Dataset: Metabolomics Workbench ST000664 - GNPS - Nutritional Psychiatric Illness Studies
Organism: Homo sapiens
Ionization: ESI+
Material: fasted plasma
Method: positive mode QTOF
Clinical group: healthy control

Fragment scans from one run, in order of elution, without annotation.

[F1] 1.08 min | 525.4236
525.4250[100]
508.3564[12]
507.3609[12]
471.3474[11]
452.1585[44]
444.3492[4]
393.1694[10]
387.1965[13]
377.2358[13]
361.2414[13]
331.2250[9]
319.1933[6]
233.1797[5]
196.0427[7]
135.1157[4]
107.0898[7]
59.0617[36]

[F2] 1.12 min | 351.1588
351.1600[60]
293.0025[10]
277.0859[100]
259.0799[11]
249.0794[9]
233.0577[6]
231.0827[31]
221.0935[6]
202.0717[12]
193.0875[6]
193.0624[65]
149.0207[5]
133.0319[8]

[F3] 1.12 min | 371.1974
354.2869[4]
315.1360[10]
289.1475[3]
268.2583[10]
259.0742[6]
232.9785[4]
195.0357[20]
175.0143[4]
129.0540[3]
116.9675[13]
59.0625[100]

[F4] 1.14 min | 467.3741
450.3315[26]
449.3621[100]
431.3517[94]
414.3097[12]
413.3388[82]
407.3384[9]
403.3433[9]
389.3370[28]
371.3184[9]
363.0349[11]
355.2604[11]
355.2426[19]
346.0338[8]
343.2591[10]
337.2299[6]
319.2285[13]
301.2190[17]
291.2383[15]
273.2566[11]
263.2274[7]
251.1977[7]
195.0368[8]

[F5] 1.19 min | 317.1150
317.1159[100]
300.2636[9]
300.2469[2]
282.2489[18]
282.2354[2]
274.9849[2]
274.9685[2]
256.9649[28]
256.9230[5]
246.2382[1]
170.1263[1]
155.1409[2]
149.0268[1]
98.9768[4]
82.0732[2]
81.0732[1]
54.9915[1]

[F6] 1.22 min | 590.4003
590.4000[100]
581.8911[15]
573.3351[1]
555.4135[9]
555.3862[4]
537.3988[1]
532.3988[2]
532.3848[6]
531.2483[31]
518.8188[4]
441.3195[3]
427.3056[3]
385.2629[8]
309.1910[2]
247.2043[2]
227.1309[3]
189.0959[2]
177.1108[3]
133.0875[4]
121.0702[1]
104.1071[1]
71.0892[3]

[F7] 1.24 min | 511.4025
511.4044[45]
494.3903[100]
493.3893[14]
493.3709[29]
476.3730[65]
475.3762[36]
458.3687[46]
451.0017[9]
440.3539[42]
439.3719[12]
430.3739[12]
370.2885[11]
245.2222[7]
232.9948[12]
206.1580[8]
175.1470[6]
161.1299[5]
159.1153[5]
135.1124[3]
119.0919[5]
93.0642[6]
59.0623[13]

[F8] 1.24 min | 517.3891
500.3889[10]
499.3909[10]
499.3687[76]
463.3647[61]
458.2346[100]
457.2606[28]
456.9995[23]
456.9879[21]
312.2632[31]
277.2174[4]
213.1611[6]
129.0689[10]
104.1054[14]

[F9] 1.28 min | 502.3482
493.8338[13]
485.3837[12]
485.3571[6]
484.3888[4]
449.3573[6]
431.3401[3]
430.7565[5]
361.2724[100]
269.2217[5]
245.2335[5]
205.1447[3]
175.1486[4]
171.1082[3]
133.0992[5]
109.1012[3]
105.0702[4]
85.1035[4]

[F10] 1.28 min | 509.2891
509.2879[100]
492.3934[2]
492.3791[11]
474.3901[8]
474.3601[12]
456.3539[3]
438.3514[4]
436.2274[1]
432.3823[3]
378.2658[5]
377.2816[1]
377.2610[1]
354.2547[1]
342.2438[2]
339.2465[3]
314.2508[2]
236.1715[1]
217.1615[2]
195.0447[1]
195.0368[3]
95.0882[1]
59.0606[1]

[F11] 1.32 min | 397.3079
397.3116[100]
380.2217[16]
379.3177[4]
277.0326[12]
263.1300[26]
249.1856[11]
233.9864[7]
174.9254[9]
150.0261[35]
149.0237[52]
143.0848[6]
113.1294[2]
72.0908[2]
59.0632[52]

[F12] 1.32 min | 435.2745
435.2754[18]
417.3508[14]
417.3332[8]
382.2798[4]
375.0021[4]
323.1444[24]
314.9821[9]
305.1405[100]
211.0279[8]
193.0121[56]
57.0851[6]

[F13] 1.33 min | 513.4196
513.4229[57]
506.3168[17]
496.4240[50]
496.4025[37]
495.4056[50]
495.3617[25]
478.3888[47]
460.3874[100]
459.3790[24]
454.2284[32]
453.2964[16]
442.3793[78]
432.3962[8]
346.2811[28]
281.2507[85]
279.2339[25]
245.2279[12]
195.0500[5]
184.0751[25]
133.0997[13]
89.0598[11]
59.0638[27]

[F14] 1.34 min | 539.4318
539.4282[75]
537.5836[13]
521.4164[100]
504.4068[62]
503.4189[62]
502.3214[21]
502.3121[14]
502.2509[15]
499.1982[15]
486.4108[21]
485.4071[12]
455.1879[31]
439.1948[14]
407.3199[15]
391.3620[16]
343.2648[13]
337.2873[13]
319.1911[20]
240.0944[15]
184.0758[18]
147.0626[12]
104.1071[21]

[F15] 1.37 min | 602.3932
602.3907[9]
544.3396[100]
526.3253[6]
184.0734[12]
104.1074[4]

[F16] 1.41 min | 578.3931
578.3908[11]
520.3402[100]
502.3281[8]
184.0732[13]
104.1073[3]

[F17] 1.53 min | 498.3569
480.3300[10]
186.0777[35]
185.0762[48]
184.0730[100]
124.9993[5]
86.0974[3]

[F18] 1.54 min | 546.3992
529.3709[67]
528.3422[20]
403.2336[14]
335.2569[4]
291.2318[12]
247.2057[7]
184.0732[100]
177.1121[4]
165.0901[3]
133.0862[7]
124.9997[4]
104.1074[11]
89.0611[4]

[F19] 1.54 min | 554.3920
554.3929[14]
537.4117[4]
519.4044[5]
496.3391[100]
478.3279[4]
184.0735[43]

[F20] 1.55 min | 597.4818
597.4818[100]
580.1643[3]
579.4886[1]
579.3710[3]
561.4838[2]
537.3466[1]
537.2629[2]
535.3401[2]
535.2850[4]
524.1182[2]
518.3326[1]
517.3629[2]
498.3456[2]
496.3690[3]
479.2547[1]
478.2712[1]
431.1859[1]
403.2006[1]
319.1995[2]
313.2705[2]
195.0361[5]
59.0629[20]

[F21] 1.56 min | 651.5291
651.5264[100]
649.4369[2]
634.4896[4]
634.4186[1]
633.4717[1]
615.3314[4]
598.4717[1]
591.3641[4]
591.3314[3]
555.3943[1]
534.2852[1]
531.3093[1]
529.3234[1]
518.3039[1]
496.3422[1]
457.3269[5]
415.2162[1]
263.1169[1]
195.0339[4]
185.0781[1]
184.0757[4]
59.0631[11]

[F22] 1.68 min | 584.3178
567.4597[53]
549.4487[100]
531.4409[22]
525.2405[38]
524.3192[15]
497.3423[62]
496.3389[21]
459.2614[7]
421.2274[23]
391.3689[7]
391.3445[6]
375.3559[8]
372.0530[14]
371.2265[32]
371.0690[5]
251.2007[6]
196.0378[6]
195.0328[18]
184.0727[6]
157.0861[6]
133.0875[8]
104.1079[12]

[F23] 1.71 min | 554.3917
554.3932[10]
496.3390[100]
478.3292[11]
184.0742[18]
104.1078[4]

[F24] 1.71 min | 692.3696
692.3769[31]
675.4817[5]
632.2589[15]
589.1573[5]
529.1728[5]
518.3292[5]
518.3057[3]
498.3467[100]
497.3416[38]
496.3448[18]
480.3328[5]
186.0763[3]
184.0713[10]
105.1099[3]
104.1091[4]

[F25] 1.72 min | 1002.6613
1002.6550[100]
992.6368[1]
991.6727[26]
910.5455[2]
535.3161[1]
534.2991[12]
518.3212[11]
510.3528[2]
496.3408[13]
459.2457[2]
104.1085[1]

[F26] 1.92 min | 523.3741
505.3471[50]
340.2928[5]
258.1112[3]
185.0764[26]
184.0732[100]
124.9993[6]
105.1098[7]
104.1072[23]
86.0970[4]

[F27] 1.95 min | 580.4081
580.4044[20]
522.3542[100]
504.3442[6]
184.0735[12]

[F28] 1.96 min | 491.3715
491.3701[42]
435.1709[100]
417.1588[4]
379.1048[9]
239.1622[3]
229.0016[36]
211.1292[4]
183.0410[13]
165.0315[9]
147.0198[4]
117.0111[4]

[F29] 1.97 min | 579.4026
579.3974[100]
561.4849[5]
543.4821[1]
543.4557[1]
519.2432[9]
519.2137[1]
480.3434[2]
465.1649[2]
385.2889[2]
373.2145[1]
355.2159[10]
299.1595[1]
298.2814[2]
281.1415[1]
229.0035[2]
217.0145[1]
59.0628[11]

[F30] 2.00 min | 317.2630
282.2544[5]
281.2483[37]
274.9720[7]
263.2307[5]
256.9637[100]
172.9383[4]
147.1142[8]
135.1144[7]
121.1060[5]
98.9769[11]
83.0861[4]
59.0636[6]
